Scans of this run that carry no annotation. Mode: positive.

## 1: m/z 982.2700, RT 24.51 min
ms2 = {281.031: 833, 282.048: 363, 283.038: 319, 341.010: 408, 343.016: 192, 355.035: 525, 356.068: 262, 357.113: 336, 429.028: 999, 430.058: 558, 431.043: 768, 503.047: 616, 504.057: 398, 505.052: 692}

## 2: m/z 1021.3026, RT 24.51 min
ms2 = {357.248: 432, 519.221: 322, 636.604: 312, 710.563: 237, 757.753: 257, 819.643: 358, 851.671: 999, 936.522: 799, 961.697: 654, 974.682: 461, 979.969: 377, 985.868: 335, 1002.880: 884, 1003.907: 398}

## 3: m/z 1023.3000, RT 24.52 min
ms2 = {317.138: 459, 457.203: 385, 461.849: 362, 574.591: 289, 635.574: 443, 655.342: 504, 679.578: 693, 893.601: 251, 901.328: 282, 919.507: 217, 925.839: 399, 1005.078: 469, 1005.782: 999, 1006.671: 315}

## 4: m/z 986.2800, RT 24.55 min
ms2 = {280.995: 434, 281.987: 370, 282.965: 767, 284.040: 325, 343.029: 360, 357.000: 422, 430.032: 327, 431.027: 999, 432.030: 762, 433.116: 860, 505.057: 681, 506.034: 575, 507.014: 729, 508.019: 326}

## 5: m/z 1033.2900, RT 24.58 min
ms2 = {670.607: 425, 900.529: 265, 938.820: 283, 944.630: 285, 956.713: 296, 969.993: 402, 972.257: 540, 973.336: 287, 987.085: 284, 987.748: 352, 999.793: 999, 1000.612: 541, 1014.943: 574, 1015.879: 729}

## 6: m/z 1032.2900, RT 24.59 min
ms2 = {625.485: 293, 747.556: 253, 750.527: 306, 902.000: 265, 947.551: 284, 971.765: 312, 972.653: 425, 983.648: 999, 985.852: 359, 998.938: 294, 999.681: 637, 1001.641: 278, 1013.765: 564, 1014.784: 660}

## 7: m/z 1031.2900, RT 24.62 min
ms2 = {402.274: 129, 599.393: 117, 699.253: 137, 719.707: 223, 837.853: 137, 874.145: 119, 898.496: 154, 957.457: 130, 970.812: 211, 971.747: 290, 984.696: 276, 985.743: 306, 1012.829: 999, 1013.742: 912}

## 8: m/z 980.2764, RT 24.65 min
ms2 = {147.065: 224, 149.045: 706, 221.084: 797, 225.043: 487, 239.095: 224, 266.999: 178, 281.051: 999, 285.010: 244, 299.062: 673, 341.017: 918, 355.070: 714, 359.028: 559, 415.037: 421, 429.088: 209}

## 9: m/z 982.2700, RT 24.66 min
ms2 = {280.965: 921, 282.093: 321, 282.968: 266, 340.917: 351, 341.966: 248, 355.046: 384, 356.014: 370, 357.022: 309, 428.982: 999, 430.004: 453, 431.010: 774, 502.922: 511, 504.029: 453, 505.113: 587}

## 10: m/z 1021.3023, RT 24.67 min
ms2 = {226.022: 537, 329.906: 620, 358.434: 678, 630.509: 520, 767.397: 643, 813.973: 642, 821.783: 479, 825.455: 711, 852.716: 610, 892.473: 754, 918.770: 611, 937.559: 749, 962.969: 656, 986.398: 999}

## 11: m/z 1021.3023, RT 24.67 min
ms2 = {253.307: 167, 603.609: 334, 671.666: 167, 672.799: 353, 725.936: 255, 753.839: 270, 851.043: 234, 851.761: 391, 936.787: 999, 961.543: 337, 964.030: 196, 1003.036: 656, 1003.877: 260, 1014.058: 455}

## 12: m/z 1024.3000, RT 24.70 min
ms2 = {910.166: 248, 921.904: 225, 935.930: 219, 937.723: 220, 941.914: 240, 964.890: 620, 966.130: 316, 988.627: 277, 994.245: 305, 994.970: 197, 995.802: 473, 1005.864: 803, 1006.929: 999, 1007.813: 242}

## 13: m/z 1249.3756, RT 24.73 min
ms2 = {223.064: 109, 237.079: 999, 238.080: 268, 239.077: 143, 296.776: 51, 305.879: 50, 362.005: 47, 379.101: 52, 463.101: 51, 564.936: 48, 645.767: 52, 764.862: 53, 924.853: 46, 944.289: 55}

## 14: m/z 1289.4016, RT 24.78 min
ms2 = {293.264: 413, 465.021: 494, 708.530: 336, 772.187: 464, 945.650: 310, 982.992: 334, 1071.882: 453, 1157.889: 999, 1216.964: 805, 1230.730: 591, 1238.915: 536, 1251.888: 395, 1254.982: 599, 1272.989: 584}

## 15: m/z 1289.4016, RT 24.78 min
ms2 = {831.654: 429, 918.882: 283, 992.596: 471, 1011.067: 251, 1056.850: 384, 1065.627: 243, 1149.042: 383, 1156.700: 308, 1204.149: 636, 1228.753: 999, 1229.910: 337, 1246.140: 285, 1271.313: 801, 1272.187: 613}

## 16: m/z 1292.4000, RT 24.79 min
ms2 = {674.536: 286, 941.782: 462, 1099.614: 376, 1136.314: 389, 1145.795: 370, 1159.876: 359, 1206.902: 416, 1232.563: 288, 1234.721: 469, 1238.919: 970, 1249.686: 460, 1255.601: 441, 1274.140: 999, 1275.297: 726}

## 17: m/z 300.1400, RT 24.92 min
ms2 = {111.085: 74, 169.046: 98, 178.917: 90, 186.014: 77, 198.044: 73, 215.256: 201, 222.765: 71, 239.825: 256, 241.192: 82, 243.182: 92, 245.010: 109, 258.772: 120, 269.017: 188, 283.230: 999}

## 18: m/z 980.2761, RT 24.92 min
ms2 = {147.066: 229, 149.045: 831, 207.032: 222, 221.084: 808, 225.042: 425, 239.095: 309, 267.000: 200, 281.051: 999, 285.009: 456, 299.061: 693, 341.018: 979, 355.069: 857, 359.029: 711, 415.037: 443}

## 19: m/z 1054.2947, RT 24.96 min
ms2 = {149.045: 600, 207.032: 226, 221.084: 838, 225.043: 516, 281.051: 886, 282.051: 222, 285.009: 391, 299.061: 570, 341.017: 614, 342.017: 256, 355.070: 999, 356.070: 442, 359.028: 356, 415.037: 286}

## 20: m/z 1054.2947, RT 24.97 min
ms2 = {147.065: 190, 149.045: 574, 221.084: 858, 225.043: 436, 239.095: 243, 266.999: 204, 281.051: 883, 285.010: 335, 299.061: 562, 341.017: 618, 355.070: 999, 359.028: 419, 400.984: 228, 415.036: 355}

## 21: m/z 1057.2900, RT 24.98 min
ms2 = {149.045: 999, 221.084: 966, 225.043: 626, 239.095: 325, 281.051: 970, 282.052: 459, 285.009: 373, 299.062: 572, 300.063: 326, 341.017: 554, 355.070: 728, 356.070: 524, 357.068: 455, 359.029: 353}

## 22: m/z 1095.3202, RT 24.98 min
ms2 = {761.843: 735, 786.672: 478, 788.612: 729, 815.591: 864, 882.016: 612, 905.601: 999, 906.759: 393, 936.688: 657, 994.980: 415, 1008.036: 601, 1021.820: 301, 1061.963: 826, 1075.802: 935, 1077.538: 644}

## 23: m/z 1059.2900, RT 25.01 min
ms2 = {149.045: 974, 221.084: 999, 222.085: 447, 223.080: 424, 225.043: 541, 281.051: 719, 282.052: 477, 283.049: 471, 299.062: 431, 343.016: 523, 355.070: 544, 356.070: 525, 357.067: 693, 358.068: 382}

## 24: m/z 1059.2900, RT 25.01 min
ms2 = {281.089: 369, 282.092: 303, 283.068: 439, 355.077: 745, 356.081: 690, 357.075: 999, 358.075: 595, 359.065: 352, 429.044: 218, 430.186: 291, 431.077: 422, 432.071: 302, 505.077: 372, 506.092: 374}

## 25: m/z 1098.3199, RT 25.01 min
ms2 = {450.133: 514, 655.541: 280, 681.836: 900, 700.798: 804, 754.582: 293, 870.118: 496, 923.816: 392, 939.806: 429, 1024.110: 228, 1038.958: 255, 1039.701: 509, 1075.053: 354, 1076.965: 406, 1080.743: 999}

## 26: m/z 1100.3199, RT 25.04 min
ms2 = {595.654: 382, 606.337: 329, 707.342: 416, 879.779: 549, 903.342: 423, 908.003: 368, 967.863: 437, 1013.522: 335, 1015.607: 916, 1039.893: 744, 1068.273: 392, 1079.872: 306, 1082.029: 999, 1092.616: 305}

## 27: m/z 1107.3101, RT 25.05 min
ms2 = {540.509: 170, 655.516: 172, 963.830: 211, 970.012: 213, 988.819: 166, 991.897: 345, 1020.005: 246, 1045.771: 194, 1047.320: 178, 1047.990: 397, 1069.083: 151, 1074.790: 416, 1089.344: 867, 1090.186: 999}

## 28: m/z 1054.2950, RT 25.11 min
ms2 = {147.066: 188, 149.045: 584, 221.084: 983, 225.043: 505, 239.095: 216, 266.999: 199, 281.051: 899, 285.010: 391, 299.062: 632, 341.018: 632, 355.070: 999, 359.029: 421, 400.985: 183, 415.037: 326}

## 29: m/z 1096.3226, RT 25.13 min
ms2 = {335.273: 228, 501.375: 233, 562.274: 222, 689.278: 214, 863.452: 264, 983.720: 225, 1011.014: 316, 1012.377: 197, 1037.794: 582, 1038.906: 307, 1062.063: 308, 1064.146: 280, 1078.804: 999, 1079.774: 430}

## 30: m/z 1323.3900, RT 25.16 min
ms2 = {756.121: 21, 978.220: 27, 1051.144: 46, 1052.191: 97, 1272.983: 113, 1273.583: 164, 1274.226: 999}

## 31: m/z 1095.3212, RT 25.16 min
ms2 = {583.509: 307, 747.281: 239, 938.726: 242, 983.803: 345, 1006.162: 306, 1022.935: 232, 1034.031: 277, 1035.809: 999, 1037.816: 531, 1038.946: 235, 1052.072: 226, 1075.839: 751, 1078.075: 635, 1079.005: 778}

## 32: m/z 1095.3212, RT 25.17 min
ms2 = {277.295: 192, 1007.103: 291, 1010.867: 330, 1033.178: 152, 1033.995: 195, 1034.990: 301, 1036.136: 261, 1037.092: 297, 1038.040: 169, 1051.834: 165, 1065.866: 174, 1077.216: 999, 1078.113: 726, 1078.969: 262}

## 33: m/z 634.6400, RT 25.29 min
ms2 = {252.269: 90, 253.272: 121, 254.276: 30, 264.269: 747, 265.272: 999, 266.275: 273, 282.279: 166, 283.282: 240, 284.285: 68, 368.389: 88, 369.392: 28, 370.396: 22, 616.637: 172, 634.645: 63}

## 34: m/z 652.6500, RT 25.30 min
ms2 = {193.051: 39, 265.269: 57, 268.302: 45, 280.300: 65, 282.318: 39, 284.295: 76, 298.310: 266, 309.279: 80, 354.373: 92, 368.389: 47, 419.505: 35, 616.631: 37, 634.649: 999, 644.744: 40}

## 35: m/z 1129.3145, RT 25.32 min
ms2 = {147.065: 250, 149.045: 811, 221.084: 999, 225.043: 647, 239.095: 275, 281.051: 852, 285.010: 403, 299.062: 592, 341.017: 716, 342.018: 311, 355.070: 864, 356.070: 305, 357.068: 299, 359.029: 464}

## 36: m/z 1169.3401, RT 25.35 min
ms2 = {539.310: 261, 577.268: 313, 965.879: 241, 1091.984: 241, 1098.390: 296, 1108.085: 320, 1109.129: 418, 1109.935: 375, 1119.514: 400, 1125.635: 295, 1134.959: 264, 1148.057: 340, 1152.050: 999, 1152.978: 833}

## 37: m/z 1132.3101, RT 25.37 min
ms2 = {149.045: 723, 221.084: 999, 222.085: 339, 225.043: 548, 239.095: 347, 281.051: 548, 283.048: 330, 285.010: 280, 299.062: 389, 341.017: 459, 355.070: 423, 356.070: 400, 357.068: 385, 360.030: 277}

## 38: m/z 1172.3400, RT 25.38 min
ms2 = {669.705: 302, 803.362: 257, 821.061: 231, 884.055: 173, 919.469: 421, 920.301: 158, 1023.814: 199, 1027.975: 273, 1050.223: 999, 1069.977: 169, 1136.346: 151, 1138.747: 144, 1153.912: 494, 1154.831: 775}

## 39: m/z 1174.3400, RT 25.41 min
ms2 = {475.128: 459, 730.698: 751, 848.746: 543, 892.714: 689, 958.087: 503, 1042.342: 626, 1056.207: 587, 1085.925: 536, 1096.660: 762, 1129.573: 473, 1131.043: 782, 1134.962: 747, 1156.424: 684, 1157.028: 999}

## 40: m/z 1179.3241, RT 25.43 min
ms2 = {344.086: 403, 557.544: 227, 563.034: 318, 791.870: 197, 934.608: 273, 938.714: 229, 1007.909: 188, 1079.965: 223, 1095.661: 258, 1118.291: 282, 1119.924: 828, 1134.031: 405, 1162.078: 955, 1162.993: 999}

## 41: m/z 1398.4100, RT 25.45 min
ms2 = {1053.201: 32, 1126.344: 62, 1127.142: 103, 1347.344: 35, 1348.594: 373, 1349.211: 999}

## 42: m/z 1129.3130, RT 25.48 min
ms2 = {147.066: 252, 149.045: 755, 207.031: 246, 221.084: 999, 225.043: 614, 266.999: 278, 281.051: 806, 282.052: 279, 285.010: 384, 299.061: 418, 341.017: 688, 342.017: 286, 355.069: 841, 359.029: 469}

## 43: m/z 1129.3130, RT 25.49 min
ms2 = {149.045: 822, 221.084: 999, 225.043: 649, 239.096: 323, 266.998: 329, 281.051: 854, 285.009: 452, 299.061: 567, 341.017: 742, 342.018: 287, 355.070: 831, 356.070: 321, 359.029: 500, 415.037: 285}

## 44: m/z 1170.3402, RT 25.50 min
ms2 = {408.280: 440, 429.326: 999, 801.295: 448, 854.960: 926, 947.537: 395, 951.671: 488, 1078.976: 752, 1111.123: 297, 1127.999: 183, 1153.812: 900}

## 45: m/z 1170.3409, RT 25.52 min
ms2 = {453.276: 250, 835.537: 301, 923.791: 322, 1038.299: 562, 1053.911: 655, 1075.547: 644, 1079.795: 479, 1083.116: 262, 1114.728: 336, 1125.876: 508, 1139.838: 715, 1152.157: 999, 1152.857: 421, 1155.230: 456}

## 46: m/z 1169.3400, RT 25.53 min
ms2 = {567.022: 158, 623.480: 189, 672.521: 173, 893.466: 210, 898.609: 323, 1039.867: 231, 1052.874: 193, 1108.994: 273, 1109.772: 188, 1111.525: 187, 1116.959: 160, 1150.817: 999, 1151.814: 361, 1152.688: 183}

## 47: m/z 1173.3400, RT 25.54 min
ms2 = {788.524: 251, 828.633: 275, 874.283: 317, 903.444: 230, 917.640: 227, 920.712: 281, 980.055: 244, 1048.310: 516, 1114.719: 332, 1129.737: 287, 1137.890: 485, 1141.207: 457, 1155.060: 818, 1156.058: 999}

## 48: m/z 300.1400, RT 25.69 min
ms2 = {98.069: 118, 148.046: 139, 190.986: 164, 208.094: 172, 236.857: 160, 239.228: 146, 240.184: 158, 241.103: 149, 256.090: 198, 258.112: 115, 264.208: 114, 272.014: 118, 282.277: 999, 283.225: 585}

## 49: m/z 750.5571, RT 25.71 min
ms2 = {451.280: 353, 453.289: 999, 465.284: 147, 477.289: 624, 479.394: 152, 491.294: 301, 505.333: 85, 535.455: 108, 549.391: 201, 561.440: 192, 563.397: 189, 575.397: 522, 589.514: 108, 733.501: 220}

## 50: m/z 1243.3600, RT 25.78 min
ms2 = {353.138: 57, 649.416: 63, 684.652: 58, 909.516: 53, 922.598: 92, 960.604: 129, 968.856: 80, 1110.982: 119, 1165.957: 104, 1194.075: 104, 1195.959: 82, 1224.977: 939, 1225.760: 999, 1226.875: 72}

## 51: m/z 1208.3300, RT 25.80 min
ms2 = {280.975: 408, 282.015: 282, 283.207: 291, 343.058: 523, 355.073: 429, 356.050: 474, 357.091: 623, 429.041: 559, 430.060: 582, 431.026: 999, 432.058: 452, 433.062: 374, 505.020: 408, 506.047: 353}

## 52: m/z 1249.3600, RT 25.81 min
ms2 = {913.253: 222, 965.910: 322, 991.115: 213, 993.843: 319, 1036.167: 377, 1104.837: 209, 1161.312: 231, 1187.093: 287, 1204.910: 215, 1208.903: 464, 1213.280: 301, 1231.012: 999, 1231.775: 478, 1240.442: 314}

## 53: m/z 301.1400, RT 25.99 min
ms2 = {123.143: 125, 158.913: 121, 161.055: 82, 173.076: 57, 184.185: 64, 213.033: 152, 227.163: 129, 237.184: 78, 240.269: 999, 245.080: 619, 255.177: 83, 273.102: 98, 283.089: 841, 284.151: 73}

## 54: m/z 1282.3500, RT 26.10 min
ms2 = {281.025: 366, 282.013: 361, 282.991: 355, 354.999: 589, 356.107: 399, 357.035: 999, 358.056: 525, 429.124: 414, 430.106: 418, 431.095: 836, 432.054: 551, 504.191: 517, 505.991: 435, 507.024: 394}

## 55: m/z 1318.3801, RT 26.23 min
ms2 = {635.366: 276, 868.206: 354, 1004.881: 212, 1019.795: 178, 1078.317: 168, 1180.009: 218, 1187.967: 205, 1221.060: 182, 1259.154: 246, 1266.018: 167, 1275.301: 324, 1301.347: 999, 1302.346: 218, 1310.560: 497}

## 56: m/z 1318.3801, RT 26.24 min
ms2 = {782.606: 233, 979.030: 258, 1020.115: 237, 1091.856: 203, 1100.699: 264, 1103.478: 527, 1203.871: 233, 1231.231: 329, 1258.037: 532, 1259.819: 397, 1274.275: 452, 1286.782: 183, 1299.902: 999, 1300.830: 674}

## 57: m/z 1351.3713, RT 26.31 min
ms2 = {149.045: 879, 207.032: 270, 221.084: 916, 225.043: 673, 239.094: 240, 266.999: 308, 281.051: 999, 282.053: 249, 285.009: 479, 299.061: 679, 341.017: 667, 355.070: 655, 356.070: 244, 359.029: 479}

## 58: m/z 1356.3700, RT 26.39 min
ms2 = {117.926: 503, 221.082: 999, 225.043: 767, 235.220: 518, 242.978: 532, 250.988: 557, 260.994: 579, 267.914: 638, 468.923: 547, 550.630: 508, 662.812: 519, 746.981: 516, 812.897: 545, 1254.096: 732}

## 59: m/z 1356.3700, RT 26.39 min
ms2 = {341.975: 245, 343.045: 277, 354.999: 404, 355.998: 356, 357.019: 599, 357.962: 220, 429.105: 473, 429.958: 581, 430.930: 999, 432.007: 447, 433.005: 170, 503.993: 207, 505.001: 169, 505.980: 338}

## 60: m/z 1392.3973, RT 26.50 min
ms2 = {949.905: 244, 1024.788: 170, 1046.154: 124, 1113.702: 153, 1194.177: 239, 1259.953: 197, 1263.125: 247, 1289.244: 108, 1308.460: 172, 1318.866: 126, 1333.121: 168, 1375.069: 540, 1375.998: 999, 1377.884: 188}

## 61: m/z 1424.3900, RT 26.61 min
ms2 = {324.966: 156, 326.908: 74, 340.983: 365, 344.826: 44, 354.998: 828, 358.925: 51, 369.091: 68, 414.939: 128, 429.010: 999, 502.987: 549, 576.980: 54, 1390.304: 31, 1391.135: 43}

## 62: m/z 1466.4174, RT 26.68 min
ms2 = {503.378: 517, 842.685: 999, 1104.042: 513, 1266.097: 302, 1276.432: 180, 1391.525: 410, 1448.063: 472}

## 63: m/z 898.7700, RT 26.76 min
ms2 = {598.599: 56, 599.529: 181, 600.489: 422, 601.457: 352, 602.454: 41, 603.460: 36, 863.749: 57, 880.940: 405, 881.719: 999}

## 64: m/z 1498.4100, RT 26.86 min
ms2 = {325.031: 150, 327.142: 45, 341.022: 410, 355.037: 642, 359.105: 59, 415.016: 105, 429.087: 999, 502.988: 615, 619.335: 45, 636.937: 55, 1021.157: 54, 1389.889: 45, 1464.580: 83, 1496.357: 55}

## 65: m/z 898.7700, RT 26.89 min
ms2 = {597.377: 43, 598.447: 126, 599.454: 182, 600.473: 187, 601.476: 222, 602.454: 153, 603.443: 160, 863.658: 71, 880.814: 120, 881.656: 999}

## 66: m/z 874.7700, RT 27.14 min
ms2 = {573.498: 137, 574.525: 453, 575.526: 590, 576.521: 449, 577.498: 445, 578.424: 23, 600.516: 57, 601.523: 186, 602.544: 446, 603.532: 528, 839.713: 121, 857.065: 128, 857.749: 999}

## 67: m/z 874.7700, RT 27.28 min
ms2 = {573.396: 32, 574.405: 87, 575.448: 180, 576.443: 267, 577.425: 310, 578.445: 71, 579.478: 72, 599.426: 65, 600.459: 234, 601.438: 303, 602.446: 49, 603.436: 58, 839.638: 86, 857.593: 999}

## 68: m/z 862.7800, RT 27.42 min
ms2 = {561.489: 126, 562.476: 404, 563.488: 652, 564.488: 647, 565.465: 657, 575.473: 160, 576.498: 308, 577.491: 338, 588.513: 375, 589.471: 511, 602.499: 392, 603.507: 559, 827.655: 183, 845.703: 999}

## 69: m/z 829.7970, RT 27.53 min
ms2 = {523.419: 573, 524.379: 53, 569.912: 132, 570.525: 999, 571.292: 149, 812.638: 72}

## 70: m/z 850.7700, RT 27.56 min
ms2 = {549.450: 342, 550.470: 999, 551.451: 972, 575.512: 170, 576.474: 612, 577.458: 802, 578.468: 471, 579.458: 499, 603.499: 39, 604.496: 151, 605.493: 205, 832.828: 31, 833.690: 328}

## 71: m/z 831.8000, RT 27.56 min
ms2 = {523.471: 113, 524.485: 339, 525.464: 329, 549.486: 53, 570.541: 267, 571.575: 872, 572.533: 999, 575.465: 104, 577.492: 40, 603.545: 28, 813.718: 27, 814.759: 96}

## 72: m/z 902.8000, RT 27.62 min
ms2 = {601.495: 266, 602.501: 868, 603.473: 999, 604.478: 371, 605.471: 368, 867.719: 91, 884.663: 90, 885.692: 772}

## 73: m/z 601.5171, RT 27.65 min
ms2 = {149.101: 147, 245.213: 260, 247.218: 164, 263.240: 547, 265.265: 565, 319.277: 999, 321.305: 205, 337.297: 174, 339.317: 456, 509.475: 199, 527.481: 563, 545.485: 640, 583.510: 174, 601.525: 737}

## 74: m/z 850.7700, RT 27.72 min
ms2 = {549.510: 119, 550.490: 291, 551.505: 492, 552.518: 595, 553.509: 663, 575.517: 245, 576.526: 873, 577.498: 999, 578.502: 191, 579.500: 207, 604.537: 56, 605.582: 68, 815.762: 35, 833.669: 160}

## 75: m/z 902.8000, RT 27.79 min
ms2 = {577.469: 58, 578.455: 68, 579.496: 73, 600.485: 123, 601.482: 270, 602.493: 516, 603.473: 609, 604.494: 344, 605.474: 327, 628.509: 90, 629.467: 108, 867.689: 135, 884.846: 169, 885.724: 999}

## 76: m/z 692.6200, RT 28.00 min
ms2 = {233.028: 21, 257.151: 33, 288.308: 24, 306.059: 23, 336.268: 25, 369.197: 462, 370.251: 999, 371.331: 809, 615.814: 22, 631.886: 24, 656.585: 36, 657.407: 36, 674.480: 211, 675.475: 379}

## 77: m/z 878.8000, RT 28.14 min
ms2 = {575.495: 27, 576.513: 86, 577.512: 376, 578.505: 999, 579.476: 979, 580.478: 69, 581.560: 79, 603.512: 141, 604.535: 528, 605.509: 641, 861.110: 35, 861.731: 202}

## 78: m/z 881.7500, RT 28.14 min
ms2 = {577.436: 125, 578.493: 23, 579.472: 51, 580.488: 59, 581.485: 44, 597.454: 110, 599.448: 999, 600.447: 64, 601.436: 75, 603.464: 92, 606.482: 30, 607.461: 26, 625.472: 779, 626.543: 55}

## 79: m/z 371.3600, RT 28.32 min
ms2 = {162.118: 447, 204.140: 464, 216.186: 433, 230.160: 412, 234.210: 460, 244.194: 999, 245.214: 507, 258.207: 546, 259.237: 509, 260.213: 683, 261.239: 403, 274.237: 425, 288.252: 541, 289.240: 483}

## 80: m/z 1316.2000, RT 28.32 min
ms2 = {867.034: 56, 911.590: 47, 1184.064: 79, 1184.940: 36, 1226.809: 95, 1259.477: 68, 1266.675: 29, 1281.053: 164, 1291.885: 64, 1297.913: 999, 1298.753: 529, 1299.865: 101}

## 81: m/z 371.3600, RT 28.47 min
ms2 = {135.017: 406, 148.031: 430, 162.056: 629, 190.142: 385, 204.191: 436, 234.208: 463, 235.170: 438, 244.256: 999, 245.170: 686, 258.181: 425, 259.204: 508, 260.202: 523, 288.241: 454, 289.258: 589}

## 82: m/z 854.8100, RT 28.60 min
ms2 = {551.462: 190, 552.433: 567, 553.414: 564, 579.493: 244, 580.506: 880, 581.439: 999}

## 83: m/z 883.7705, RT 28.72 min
ms2 = {577.505: 70, 578.511: 20, 579.504: 76, 580.552: 14, 599.489: 604, 600.487: 112, 601.499: 505, 602.498: 59, 605.523: 77, 625.529: 13, 626.560: 32, 627.513: 638, 628.523: 76, 883.764: 999}

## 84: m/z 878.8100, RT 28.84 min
ms2 = {551.463: 28, 577.508: 745, 578.518: 172, 579.495: 999, 597.478: 21, 603.526: 27, 604.657: 109, 605.532: 735, 607.556: 25, 623.481: 29, 861.722: 100}

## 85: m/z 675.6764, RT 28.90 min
ms2 = {135.119: 132, 176.065: 119, 199.802: 122, 284.691: 137, 305.245: 843, 306.248: 999, 307.252: 378, 315.376: 119, 320.219: 121, 370.355: 335, 371.362: 220, 599.682: 130, 609.127: 120, 670.323: 165}

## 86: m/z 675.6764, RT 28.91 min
ms2 = {243.217: 22, 305.191: 561, 306.176: 999, 307.203: 392, 309.216: 21, 369.274: 644, 370.251: 47, 371.338: 29, 559.234: 23, 588.498: 28, 601.450: 20, 615.568: 27, 657.598: 133}

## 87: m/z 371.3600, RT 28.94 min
ms2 = {135.044: 448, 136.050: 402, 161.084: 419, 162.100: 509, 190.181: 404, 216.140: 433, 244.210: 999, 245.212: 556, 258.208: 584, 259.245: 545, 260.231: 646, 274.241: 535, 288.315: 612, 289.263: 401}

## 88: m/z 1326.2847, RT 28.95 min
ms2 = {673.053: 587, 674.503: 181, 675.129: 346, 812.684: 270, 1136.204: 461, 1177.785: 316, 1250.965: 473, 1264.649: 319, 1269.284: 414, 1269.966: 999, 1271.328: 294, 1272.426: 405, 1296.078: 577, 1309.006: 238}

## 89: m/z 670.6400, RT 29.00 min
ms2 = {301.281: 47, 303.239: 999, 369.368: 219, 370.377: 535, 371.396: 319, 444.268: 57, 547.421: 45, 555.338: 69, 583.366: 44, 610.300: 77, 634.533: 68, 652.437: 262, 653.588: 245, 654.451: 60}

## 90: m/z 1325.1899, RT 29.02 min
ms2 = {618.778: 235, 629.369: 217, 673.825: 228, 1066.879: 293, 1137.057: 265, 1167.897: 224, 1180.980: 292, 1194.137: 302, 1261.210: 260, 1264.113: 221, 1265.793: 245, 1273.956: 274, 1294.833: 407, 1315.591: 999}

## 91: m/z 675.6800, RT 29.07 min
ms2 = {305.145: 599, 306.161: 999, 307.169: 367, 369.271: 77, 370.337: 32, 371.298: 26, 657.543: 91}

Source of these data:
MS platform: LTQ Velos ETD
Run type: pooled QC
Method: LC-MS/MS lipidomics, positive mode
Project: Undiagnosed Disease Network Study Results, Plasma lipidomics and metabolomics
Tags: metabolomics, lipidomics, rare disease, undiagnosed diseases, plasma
